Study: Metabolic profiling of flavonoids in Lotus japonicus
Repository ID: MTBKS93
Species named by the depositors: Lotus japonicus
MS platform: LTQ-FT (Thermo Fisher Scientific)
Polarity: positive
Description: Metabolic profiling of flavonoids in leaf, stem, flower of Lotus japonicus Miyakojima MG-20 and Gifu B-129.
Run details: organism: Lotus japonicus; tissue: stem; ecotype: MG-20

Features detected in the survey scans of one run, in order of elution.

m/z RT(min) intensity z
295.2684 48.87 9.2e4 -
328.2343 48.87 3.0e4 -
271.1854 48.87 2.4e4 -
261.1319 48.91 3.3e4 1
1075.5754 48.91 2.7e4 1
250.2104 48.94 5.4e4 -
267.2370 48.96 4.1e4 -
295.2684 48.98 8.2e4 -
811.9240 48.99 3.3e4 -
735.3110 48.99 2.9e4 1
284.2079 49.01 4.1e4 -
378.0310 49.01 2.9e4 -
261.1319 49.02 2.9e4 -
978.3569 49.04 5.1e4 1
1013.3951 49.04 2.1e4 -
631.2798 49.05 4.3e4 1
649.2901 49.07 2.2e4 -
261.1319 49.08 3.0e4 -
378.0310 49.08 2.7e4 1
284.2082 49.10 4.1e4 -
328.2343 49.10 3.2e4 1
267.2370 49.18 4.2e4 -
294.2612 49.19 2.6e4 -
252.2179 49.24 1.3e5 1
1075.3522 49.28 1.2e5 1
1058.3583 49.28 4.1e4 1
267.2370 49.28 4.1e4 -
321.0877 49.28 2.9e4 -
1110.3901 49.28 2.9e4 1
1129.4473 49.28 2.4e4 -
540.1418 49.28 2.1e4 -
583.0819 49.30 3.5e4 -
260.5845 49.30 3.1e4 2
260.5855 49.30 2.6e4 2
1063.3128 49.30 2.6e4 1
624.1088 49.30 2.3e4 1
295.2685 49.32 8.0e4 -
549.2149 49.32 5.0e4 1
503.1573 49.32 3.8e4 -
378.0311 49.32 2.7e4 -
602.2629 49.35 2.0e4 -
526.7433 49.38 5.9e4 2
655.2778 49.38 5.0e4 -
300.2029 49.38 2.2e4 -
486.7472 49.38 2.2e4 -
995.4900 49.39 1.1e5 1
529.1943 49.39 7.8e4 1
250.2104 49.39 6.1e4 -
486.7551 49.39 4.4e4 2
284.2080 49.39 4.2e4 -
486.7588 49.39 3.6e4 2
551.1763 49.39 2.6e4 -
487.2577 49.39 2.1e4 -
252.2180 49.43 1.3e5 1
546.2212 49.43 4.6e4 -
261.1319 49.43 3.2e4 -
272.1924 49.47 6.9e4 -
284.2079 49.47 3.9e4 -
649.2901 49.50 2.1e4 -
284.2079 49.52 4.5e4 -
501.1990 49.55 2.0e4 -
1125.6925 49.56 4.8e4 -
959.4909 49.58 4.6e4 1
272.1924 49.62 6.6e4 1
250.2103 49.62 5.1e4 -
535.1986 49.64 3.3e4 1
711.2167 49.69 4.6e4 -
728.2434 49.72 4.0e4 1
344.2294 49.72 2.1e4 -
272.1923 49.73 6.9e4 -
284.2079 49.73 4.5e4 -
271.1854 49.73 2.4e4 -
328.2344 49.78 3.3e4 -
529.1940 49.80 5.5e4 1
546.2207 49.81 3.8e4 1
267.2373 49.83 4.2e4 -
300.2029 49.83 2.1e4 -
261.1322 49.84 2.0e4 -
272.1924 49.86 6.4e4 -
609.2692 49.87 1.9e4 -
470.3592 49.89 6.2e4 -
261.1319 49.89 2.8e4 -
959.4914 49.90 6.7e4 1
538.1945 49.90 3.0e4 1
394.2088 49.92 3.7e4 1
1089.5913 49.92 3.0e4 -
540.9495 49.92 2.9e4 -
399.1642 49.92 2.6e4 -
521.1679 49.92 2.3e4 -
376.0341 49.93 2.9e4 1
305.1583 49.93 2.5e4 -
272.1925 49.95 6.1e4 1
543.1499 49.95 2.0e4 -
252.2179 49.97 1.3e5 -
250.2104 49.97 4.9e4 -
271.1854 49.97 2.1e4 -
295.2684 49.98 9.6e4 -
284.2079 49.98 4.4e4 -
267.2371 49.98 3.8e4 -
1175.5931 49.98 3.0e4 1
917.4650 49.98 2.2e4 1
813.3432 49.98 2.0e4 -
348.1243 50.03 3.6e4 -
535.8419 50.04 8.1e4 -
303.8854 50.04 6.9e4 -
344.9120 50.04 4.8e4 -
507.8464 50.04 2.0e4 -
494.8156 50.06 3.2e4 -
335.0318 50.08 7.2e4 -
356.0687 50.08 2.0e4 -
283.1761 50.10 2.0e4 -
431.1340 50.11 5.7e4 -
607.2688 50.13 2.6e4 -
300.0859 50.14 3.5e4 -
309.9991 50.14 2.2e4 -
431.1362 50.16 1.3e5 1
609.2847 50.16 1.0e5 1
271.1892 50.16 9.7e4 -
380.0342 50.16 8.2e4 1
284.1118 50.16 7.3e4 1
260.1140 50.16 6.4e4 -
300.0857 50.16 4.9e4 -
287.1632 50.16 3.1e4 -
617.4647 50.16 3.0e4 1
282.0961 50.16 2.9e4 -
559.4216 50.16 2.5e4 -
279.1563 50.16 2.3e4 -
675.5067 50.16 2.2e4 1
529.4109 50.16 2.1e4 -
298.0702 50.16 2.1e4 -
587.4535 50.16 1.9e4 -
334.1876 50.21 2.5e4 -
260.1140 50.23 5.3e4 -
309.9992 50.26 2.9e4 -
378.0366 50.40 8.8e4 -
284.1116 50.40 2.2e4 1
260.1140 50.41 5.3e4 -
334.1875 50.41 4.3e4 1
308.0022 50.41 3.2e4 -
309.9990 50.41 3.0e4 -
334.1876 50.54 3.5e4 -
309.9989 50.82 5.3e4 1
540.6156 50.82 2.4e4 3
334.1877 50.82 2.0e4 -
260.1143 50.84 3.3e4 -
674.1326 50.91 3.0e4 -
260.1136 50.91 2.2e4 -
308.0023 51.00 8.3e4 1
311.9968 51.00 2.5e4 -
380.0343 51.02 4.0e4 -
1102.7042 51.06 2.8e4 -
309.9993 51.07 7.8e4 -
819.0083 51.13 7.4e4 -
378.0382 51.15 1.3e5 -
378.0357 51.18 5.0e4 1
308.0010 51.20 3.6e4 -
609.2663 51.20 2.1e4 1
816.9621 51.20 2.0e4 -
309.9988 51.22 9.1e4 -
308.0027 51.23 1.0e5 -
311.9968 51.23 3.2e4 -
260.1142 51.23 2.7e4 -
818.9994 51.27 1.1e5 -
309.9995 51.27 1.0e5 -
540.6177 51.27 2.1e4 3
812.9955 51.34 9.9e4 -
1101.7028 51.35 4.9e4 1
810.3879 51.35 2.0e4 2
813.9998 51.47 3.4e4 -
540.6167 51.47 2.0e4 -
308.0025 51.48 1.2e5 -
531.2822 51.48 1.1e5 -
309.9994 51.48 1.1e5 -
376.0405 51.48 8.7e4 -
820.9854 51.48 4.8e4 -
311.9967 51.48 3.5e4 1
609.2685 51.48 3.1e4 1
304.6436 51.48 2.2e4 2
378.0394 51.53 8.4e4 -
484.9871 51.53 2.8e4 -
821.0021 51.55 3.7e4 -
480.9782 51.59 2.4e4 -
378.0364 51.61 6.3e4 -
674.1343 51.65 8.2e4 -
811.4223 51.67 1.3e5 -
812.9955 51.67 1.2e5 1
817.9938 51.67 9.8e4 -
810.3922 51.69 2.5e4 2
676.1318 51.72 3.9e4 -
609.2710 51.73 3.2e4 -
309.9997 51.75 1.0e5 -
821.0001 51.77 4.9e4 -
810.3902 51.82 2.8e4 2
1123.6847 51.82 2.1e4 -
816.9627 51.83 2.8e4 -
672.1370 51.85 6.4e4 1
676.1316 51.85 4.6e4 -
609.2679 51.85 3.2e4 1
674.1346 51.87 8.5e4 -
304.6425 51.87 2.2e4 -
842.3814 51.88 2.0e4 2
480.9764 51.88 2.0e4 -
309.9992 51.90 1.0e5 1
609.2708 51.90 3.1e4 1
483.9872 51.91 2.8e4 -
540.6168 51.91 2.2e4 -
304.6440 51.91 2.0e4 -
820.9829 51.95 5.5e4 -
1102.7039 52.00 6.0e4 -
609.2677 52.00 3.1e4 -
814.9652 52.00 2.7e4 -
841.8795 52.00 2.6e4 -
484.9886 52.03 2.9e4 -
820.9977 52.06 5.1e4 -
484.9818 52.06 4.0e4 -
309.9995 52.08 1.1e5 -
540.6185 52.08 2.5e4 -
380.0345 52.08 2.3e4 -
533.2770 52.10 5.5e4 -
811.9237 52.10 4.3e4 -
532.2822 52.10 3.5e4 -
841.3800 52.10 3.3e4 -
675.1375 52.10 2.5e4 -
924.9186 52.10 2.4e4 -
922.9216 52.13 2.1e4 -
810.3928 52.15 3.0e4 2
814.9656 52.15 2.5e4 -
531.2788 52.16 1.2e5 -
308.0024 52.20 1.2e5 -
309.9995 52.20 1.1e5 -
378.0374 52.20 8.1e4 1
376.0402 52.20 7.9e4 -
311.9966 52.20 3.5e4 -
540.6186 52.20 2.2e4 3
304.6455 52.20 2.0e4 2
810.3925 52.25 2.7e4 -
817.9968 52.30 1.1e5 -
815.9953 52.30 1.0e5 -
813.9976 52.30 4.2e4 -
810.8936 52.30 2.4e4 -
1163.6244 52.30 2.1e4 1
1101.7034 52.31 9.6e4 1
814.9651 52.31 2.5e4 1
676.1311 52.35 4.2e4 1
841.3791 52.35 3.3e4 2
924.9180 52.35 2.4e4 -
922.9218 52.35 2.1e4 1
304.6422 52.35 2.0e4 -
674.1376 52.36 8.5e4 -
532.2820 52.36 3.4e4 -
380.0338 52.36 2.0e4 -
309.9994 52.38 1.1e5 1
540.6176 52.38 2.0e4 3
1101.7253 52.44 4.5e4 1
814.0108 52.44 3.7e4 -
841.3933 52.44 2.9e4 -
380.0363 52.44 2.2e4 -
308.0031 52.46 1.1e5 -
816.0064 52.46 9.5e4 -
609.2729 52.46 3.4e4 -
304.6441 52.46 2.2e4 -
310.0004 52.47 1.0e5 -
672.1471 52.47 4.7e4 1
814.9808 52.47 2.7e4 -
810.9107 52.47 2.7e4 -
532.2872 52.47 2.6e4 -
540.6219 52.47 2.4e4 3
816.9759 52.47 2.4e4 1
811.4370 52.49 1.3e5 -
480.9787 52.55 2.7e4 -
304.6422 52.57 2.0e4 2
531.2779 52.58 1.2e5 1
309.9989 52.58 8.4e4 -
674.1338 52.58 7.7e4 -
672.1362 52.58 6.0e4 -
609.2685 52.58 3.3e4 1
1101.7030 52.60 7.2e4 -
841.3795 52.60 3.3e4 -
310.0049 52.65 7.5e4 -
484.9897 52.65 3.2e4 -
540.9612 52.65 2.4e4 -
376.0408 52.69 7.9e4 -
378.0375 52.69 7.5e4 -
532.2918 52.69 2.7e4 -
814.9813 52.69 2.5e4 -
483.9950 52.69 2.4e4 -
308.0020 52.71 9.9e4 -
309.9987 52.71 7.7e4 -
376.0400 52.78 6.9e4 -
672.1377 52.78 5.6e4 -
533.2766 52.78 5.0e4 -
811.9252 52.78 4.8e4 -
481.9896 52.78 4.5e4 -
842.3805 52.78 2.4e4 -
304.6427 52.78 2.1e4 -
380.0345 52.78 1.9e4 -
308.0037 52.82 1.0e5 -
311.9966 52.82 3.4e4 -
540.6175 52.82 2.1e4 3
1102.7065 52.84 5.5e4 -
1123.6850 52.84 2.2e4 1
1163.6247 52.84 2.0e4 -
816.9630 52.86 2.3e4 -
673.1401 52.86 2.0e4 -
309.9996 52.87 1.0e5 -
376.0432 52.87 6.6e4 -
609.2681 52.89 3.2e4 1
817.9931 53.01 9.9e4 -
674.1340 53.01 9.3e4 1
479.9922 53.01 4.2e4 -
609.2724 53.01 3.7e4 -
924.9185 53.01 2.5e4 1
304.6429 53.01 2.5e4 -
551.3550 53.01 2.1e4 -
531.2778 53.03 1.2e5 1
308.0019 53.03 1.0e5 -
841.8821 53.03 2.3e4 -
922.9202 53.03 2.0e4 -
821.0062 53.06 4.3e4 -
309.9988 53.13 8.2e4 -
304.6439 53.13 2.4e4 2
378.0372 53.15 7.0e4 -
376.0402 53.15 6.4e4 -
308.0010 53.18 4.7e4 -
672.1375 53.20 6.2e4 -
308.0028 53.25 1.1e5 -
310.0001 53.25 1.1e5 -
818.0027 53.25 9.2e4 -
378.0392 53.25 7.4e4 -
376.0428 53.25 7.3e4 -
532.2873 53.25 3.1e4 -
540.6195 53.25 2.2e4 3
533.2777 53.27 5.1e4 -
311.9982 53.27 3.1e4 -
380.0372 53.27 2.2e4 -
304.6442 53.27 2.2e4 2
812.9956 53.29 1.3e5 -
817.9944 53.30 1.0e5 -
1103.7067 53.30 3.6e4 -
814.9633 53.30 2.6e4 1
1163.6232 53.30 2.6e4 1
810.8939 53.30 2.3e4 -
922.9208 53.30 2.0e4 -
531.2845 53.32 1.1e5 -
676.1318 53.34 4.4e4 -
304.6427 53.34 2.3e4 2
308.0034 53.35 1.1e5 1
674.1350 53.35 8.8e4 -
1102.7131 53.35 4.1e4 -
841.3827 53.35 3.5e4 2
311.9964 53.35 3.5e4 -
483.9920 53.37 2.5e4 -
308.0016 53.39 7.9e4 1
676.1423 53.40 3.5e4 -
815.9987 53.48 1.0e5 -
309.9988 53.48 8.5e4 -
674.1362 53.48 8.1e4 -
376.0403 53.48 7.4e4 -
481.9903 53.48 6.2e4 -
672.1385 53.48 5.9e4 -
533.2774 53.48 5.0e4 -
532.2826 53.48 3.3e4 -
480.9776 53.48 2.3e4 -
609.2668 53.55 3.3e4 -
816.9586 53.55 3.3e4 -
308.0018 53.61 9.5e4 -
309.9987 53.61 8.4e4 -
378.0387 53.65 7.3e4 -
676.1329 53.65 4.1e4 -
380.0345 53.65 2.2e4 1
531.2820 53.66 1.2e5 -
308.0030 53.66 1.2e5 1
819.9929 53.66 5.8e4 -
533.2775 53.66 5.2e4 -
484.9815 53.66 4.0e4 1
815.9976 53.68 1.1e5 -
308.0010 53.68 6.7e4 -
674.1351 53.73 8.5e4 -
531.2782 53.74 1.2e5 1
672.1378 53.74 6.3e4 1
841.3822 53.74 3.7e4 1
311.9966 53.74 3.7e4 -
609.2714 53.74 3.6e4 1
483.9874 53.74 3.0e4 -
304.6428 53.74 2.6e4 -
926.9172 53.74 1.9e4 -
1101.7074 53.78 1.0e5 1
924.9205 53.78 2.8e4 -
814.9664 53.78 2.7e4 -
810.3939 53.84 2.8e4 1
309.9995 53.91 1.1e5 -
481.9904 53.91 6.2e4 -
304.6441 53.91 2.3e4 -
378.0374 53.93 7.6e4 -
376.0405 53.93 7.6e4 -
611.2922 53.93 3.5e4 -
311.9966 53.93 3.4e4 -
308.0029 53.94 1.1e5 -
816.9644 53.96 2.9e4 1
1163.6263 53.96 2.4e4 -
